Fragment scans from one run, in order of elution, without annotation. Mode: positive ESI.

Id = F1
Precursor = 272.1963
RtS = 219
(272.1994, 100)
(270.1848, 66)
(254.1599, 2)
(251.0357, 3)
(230.1146, 3)
(214.1096, 3)
(212.1190, 3)
(211.1454, 2)
(210.0816, 2)
(203.0188, 3)
(202.0845, 3)
(198.0877, 10)
(190.0809, 3)
(188.0689, 3)
(187.0987, 3)
(186.0852, 12)
(185.0822, 11)
(184.0756, 44)
(183.0700, 2)
(176.0659, 4)
(175.0614, 10)
(173.0838, 5)
(172.0729, 20)
(168.0816, 5)
(166.0654, 3)
(162.0568, 2)
(160.0727, 5)
(159.0665, 47)
(157.0809, 2)
(155.0742, 2)
(155.0027, 2)
(145.0497, 3)
(144.0841, 2)
(130.0631, 2)
(118.0600, 3)
(115.9748, 2)

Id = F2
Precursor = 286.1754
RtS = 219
(284.2008, 12)
(271.2036, 13)
(270.1854, 67)
(269.1605, 18)
(244.1693, 12)
(226.1249, 15)
(216.0829, 22)
(214.1264, 22)
(213.1135, 13)
(200.0598, 18)
(199.0934, 33)
(198.0907, 100)
(188.0755, 17)
(187.1001, 14)
(186.0531, 33)
(184.0773, 45)
(183.9105, 7)
(183.0697, 33)
(177.0426, 11)
(176.0686, 18)
(175.0650, 31)
(174.0557, 30)
(172.0774, 69)
(162.0547, 33)
(160.0785, 48)
(159.0648, 96)
(158.0573, 20)
(146.0494, 13)
(139.0560, 20)
(129.0649, 19)
(121.0048, 24)

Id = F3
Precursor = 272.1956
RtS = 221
(272.1988, 100)
(270.1842, 46)
(256.1321, 4)
(242.1612, 2)
(233.9398, 2)
(221.0392, 2)
(210.1275, 2)
(202.0791, 3)
(199.0997, 2)
(198.0925, 6)
(193.1334, 2)
(187.0883, 2)
(186.0928, 4)
(185.0820, 15)
(184.0745, 29)
(183.0762, 2)
(182.1160, 2)
(175.0569, 11)
(174.0527, 2)
(173.0830, 8)
(172.0745, 28)
(169.0851, 2)
(168.0813, 6)
(162.0484, 2)
(160.0698, 7)
(159.0667, 36)
(158.8592, 2)
(152.9461, 2)
(149.1468, 3)
(140.9413, 3)
(130.0660, 10)
(120.0460, 2)
(116.0501, 3)
(93.0523, 3)

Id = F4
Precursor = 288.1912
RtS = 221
(288.1944, 100)
(286.1816, 57)
(286.0659, 8)
(272.1634, 6)
(271.1890, 14)
(270.1873, 64)
(268.9092, 9)
(268.1439, 7)
(262.9843, 5)
(249.9397, 5)
(240.1419, 8)
(225.1042, 6)
(204.0644, 7)
(203.0912, 8)
(200.0990, 7)
(198.0918, 36)
(189.0713, 6)
(188.0678, 8)
(187.0870, 6)
(186.0872, 9)
(185.0823, 6)
(184.0751, 13)
(180.0824, 7)
(176.0628, 13)
(175.0609, 21)
(174.0575, 13)
(172.0741, 33)
(162.0502, 6)
(160.0695, 20)
(159.0658, 60)
(156.0480, 6)
(148.0512, 5)
(147.0708, 7)
(146.0569, 9)
(130.0694, 6)
(103.0530, 6)

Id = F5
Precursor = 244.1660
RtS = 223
(242.1555, 46)
(235.0818, 3)
(217.1144, 3)
(213.0803, 5)
(213.0015, 5)
(208.9280, 6)
(201.1248, 3)
(199.0906, 6)
(198.0810, 4)
(188.0647, 4)
(186.0758, 6)
(185.0816, 26)
(184.0776, 14)
(183.0703, 3)
(175.0684, 5)
(174.0611, 8)
(173.0808, 16)
(172.0762, 38)
(170.0680, 5)
(160.0699, 14)
(159.0667, 100)
(158.0617, 4)
(146.0569, 8)
(130.0660, 4)
(129.0430, 4)
(121.0467, 3)
(120.0460, 5)
(119.9622, 4)

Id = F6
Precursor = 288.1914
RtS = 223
(286.1804, 72)
(271.1899, 15)
(270.1857, 93)
(242.1512, 9)
(240.1268, 13)
(223.0813, 6)
(212.1081, 18)
(212.0073, 6)
(201.1026, 13)
(200.0685, 9)
(199.0960, 18)
(198.0925, 17)
(196.0766, 9)
(189.0713, 6)
(188.0734, 10)
(187.0668, 9)
(186.0784, 19)
(185.0802, 20)
(184.0756, 42)
(181.0852, 7)
(176.0689, 14)
(175.0615, 9)
(174.0830, 16)
(173.0786, 11)
(172.0769, 54)
(162.0495, 31)
(160.0731, 35)
(159.0665, 100)
(158.0568, 11)
(148.0744, 15)
(146.0646, 13)
(145.0725, 7)
(133.0488, 10)
(120.0460, 7)
(116.0501, 7)
(95.0426, 9)

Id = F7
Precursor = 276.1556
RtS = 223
(276.1563, 39)
(274.1811, 50)
(273.2067, 10)
(234.9450, 9)
(216.1012, 6)
(209.0662, 6)
(202.0751, 6)
(192.0630, 7)
(188.0686, 9)
(186.9388, 7)
(186.0878, 8)
(185.0822, 7)
(177.0624, 5)
(176.0852, 9)
(175.0620, 100)
(174.0611, 14)
(163.0643, 8)
(161.0519, 8)
(160.0649, 7)
(159.0681, 7)
(147.0678, 13)
(146.0540, 12)

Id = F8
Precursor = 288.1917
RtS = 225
(288.1939, 33)
(286.1788, 14)
(281.9415, 2)
(272.1841, 3)
(271.1897, 17)
(270.7073, 2)
(270.1843, 100)
(252.1317, 2)
(216.0654, 2)
(214.1213, 3)
(202.0884, 2)
(200.1020, 4)
(199.0969, 5)
(198.0923, 6)
(196.0502, 2)
(188.0722, 2)
(187.0989, 2)
(186.0903, 7)
(185.0835, 3)
(184.0776, 7)
(177.0717, 2)
(176.0687, 4)
(175.0594, 6)
(173.0791, 7)
(172.0765, 11)
(169.0108, 2)
(167.0609, 2)
(162.0555, 7)
(160.0720, 10)
(159.0679, 37)
(158.0571, 4)
(147.0604, 2)
(146.0572, 2)
(132.0364, 1)
(131.0714, 2)
(130.0648, 2)

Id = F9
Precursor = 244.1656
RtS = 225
(244.1688, 100)
(242.1558, 9)
(214.0824, 1)
(200.1091, 2)
(198.0814, 2)
(188.0603, 1)
(187.0699, 1)
(186.0882, 3)
(185.2002, 1)
(185.0853, 6)
(184.0811, 6)
(178.1640, 2)
(176.0687, 1)
(175.0652, 7)
(173.0792, 4)
(172.1797, 1)
(172.0756, 19)
(160.0714, 6)
(159.0663, 43)
(158.0571, 2)
(147.0698, 1)
(145.0498, 2)
(133.0564, 2)
(130.0626, 1)
(93.0524, 2)
(92.0651, 1)

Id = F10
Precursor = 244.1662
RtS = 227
(244.1692, 100)
(242.1559, 10)
(200.0989, 1)
(199.0686, 1)
(188.0614, 1)
(186.0860, 5)
(185.0807, 7)
(184.0764, 8)
(180.0919, 1)
(176.0686, 1)
(175.0599, 5)
(174.0867, 1)
(173.0790, 3)
(172.0760, 14)
(168.1005, 1)
(167.0691, 1)
(161.0765, 1)
(160.0708, 7)
(159.0666, 40)
(158.0655, 1)
(154.0599, 2)
(147.0603, 2)
(146.0623, 3)
(145.0545, 2)
(135.1083, 1)
(130.0639, 3)
(128.1253, 2)
(126.0773, 1)
(104.0456, 1)
(103.0532, 1)

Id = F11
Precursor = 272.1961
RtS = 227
(270.1836, 69)
(256.1437, 3)
(242.1517, 2)
(229.1681, 3)
(225.9566, 3)
(216.0829, 2)
(200.1091, 4)
(198.0928, 14)
(191.0449, 4)
(189.0767, 3)
(188.0683, 9)
(187.2268, 4)
(187.0873, 3)
(186.0897, 19)
(185.0804, 43)
(184.0775, 47)
(177.0426, 3)
(175.0717, 3)
(174.0867, 2)
(173.0791, 6)
(172.0737, 47)
(170.0618, 6)
(169.0854, 3)
(168.0815, 6)
(162.0568, 4)
(161.0684, 4)
(160.0711, 9)
(159.0669, 100)
(158.0641, 3)
(147.0603, 3)
(146.0572, 4)
(137.9683, 3)
(130.0654, 4)
(107.0447, 2)
(105.0297, 3)
(104.0456, 4)

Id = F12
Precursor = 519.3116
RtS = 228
(468.1755, 3)
(465.4211, 4)
(433.3215, 2)
(424.4246, 4)
(406.9333, 3)
(397.0800, 3)
(386.1816, 2)
(369.1013, 3)
(346.0820, 5)
(297.1136, 2)
(275.7891, 3)
(273.8554, 3)
(273.1175, 4)
(268.0741, 4)
(262.1653, 3)
(261.1647, 24)
(260.1655, 100)
(259.1535, 3)
(258.1526, 27)
(246.1755, 4)
(237.1980, 2)
(203.8371, 3)
(176.0686, 3)
(162.0521, 5)
(160.0668, 4)
(158.0651, 2)

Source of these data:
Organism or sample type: Pseudomonas aeruginosa
Instrument: microTOF LC
Strain: PA14
Genotype: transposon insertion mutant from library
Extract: ethyl acetate/methanol
Project: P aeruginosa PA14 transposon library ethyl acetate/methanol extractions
